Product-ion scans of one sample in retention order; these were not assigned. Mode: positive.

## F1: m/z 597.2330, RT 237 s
++++ [60-100%]: m/z 595.3433
+++ [25-60%]: m/z 107.0721	171.0603	177.1112	191.0750	192.0683	193.0863	337.1680	343.6673	344.1369	381.1820	385.1355	403.1428	403.2386	422.2801	547.7668	582.3583	586.8476

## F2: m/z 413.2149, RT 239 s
++++ [60-100%]: m/z 413.2135
+++ [25-60%]: m/z 138.0919	397.2322
++ [5-25%]: m/z 99.0474	109.0663	137.0590	155.1068	167.1104	173.0576	197.0728	203.0736	209.1180	218.9975	225.1175	231.1254	253.1413	277.0942	329.1742

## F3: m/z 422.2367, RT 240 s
++++ [60-100%]: m/z 171.1035	387.2021
+++ [25-60%]: m/z 117.0616	126.0976	168.0652	183.0357	199.0903	207.1134	217.1103	217.1469	218.1099	227.1287	239.1299	245.1386	386.2166	405.2247	407.2039	422.2349

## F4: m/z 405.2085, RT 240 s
++++ [60-100%]: m/z 217.1070	227.1249	373.2267	387.1968
+++ [25-60%]: m/z 125.0972	135.0833	171.0992	181.1151	183.1056	243.1243	245.1390	249.1121	257.1263	274.0944	301.1078	355.6698	385.2327	388.2028

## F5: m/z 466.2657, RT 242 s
++++ [60-100%]: m/z 431.2224
+++ [25-60%]: m/z 137.0589	141.0936	191.1106	199.1185	215.1372	223.1472	227.0274	231.0710	233.1577	245.1432	284.1841	285.1366	300.9181	378.3304	379.2047	409.2241	451.3678

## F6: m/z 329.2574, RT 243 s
++++ [60-100%]: m/z 329.2589
+++ [25-60%]: m/z 85.0633	109.0954	125.0617	147.1624	166.0995	181.1204	194.1207	201.2167	205.1270	217.0924	224.0957	275.2080	277.1936	284.0837	291.1941	315.1100	327.1859

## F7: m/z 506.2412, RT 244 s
++++ [60-100%]: m/z 84.9534	102.0676	108.0515	124.0789	133.1037	146.0913	163.0698	191.1465	204.9364	207.1365	241.1479	274.9378	297.7919	305.1834	335.1489	417.1608	439.7077	446.9026

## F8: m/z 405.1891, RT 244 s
++++ [60-100%]: m/z 405.1850
+++ [25-60%]: m/z 105.0352	139.0492	143.0913	152.0840	153.0884	167.0335	167.0669	174.1395	175.1483	187.1032	191.0998	203.0880	329.1673	371.2052	385.2097	387.2229	403.1720

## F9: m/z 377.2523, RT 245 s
++++ [60-100%]: m/z 217.1446	359.2446	360.2463
+++ [25-60%]: m/z 97.1009	125.0685	125.0960	137.0591	181.1179	218.1414	225.1058	267.1520	267.1975	323.1217	343.2180	343.2437	344.0766	345.1284	361.2707

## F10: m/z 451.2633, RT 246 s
++++ [60-100%]: m/z 99.0436	112.0891	135.0834	141.0867	161.0640	191.1053	195.1887	209.0780	217.1424	262.1555	357.1940	391.4069	399.7732	415.2588	417.2624	434.2598	449.2170	451.2607

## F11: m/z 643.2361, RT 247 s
++++ [60-100%]: m/z 95.0487	181.0479	389.1723	417.1505
+++ [25-60%]: m/z 137.0568	165.0534	195.1276	205.0446	222.0857	225.0730	267.0968	313.1576	341.0963	345.1579	369.1231	375.1245	396.1723	546.3210

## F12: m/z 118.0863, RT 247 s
++++ [60-100%]: m/z 118.0863
+++ [25-60%]: m/z 101.0759

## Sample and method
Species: Homo sapiens
Acquired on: maXis
Study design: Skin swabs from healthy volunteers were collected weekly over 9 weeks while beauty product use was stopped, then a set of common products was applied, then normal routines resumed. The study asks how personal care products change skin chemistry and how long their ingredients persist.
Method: C18 positive ESI, maXis Q-TOF
Treatment: common beauty products applied
Material: skin swab, Arm
Time: week 5.5
Clinical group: healthy
Dataset: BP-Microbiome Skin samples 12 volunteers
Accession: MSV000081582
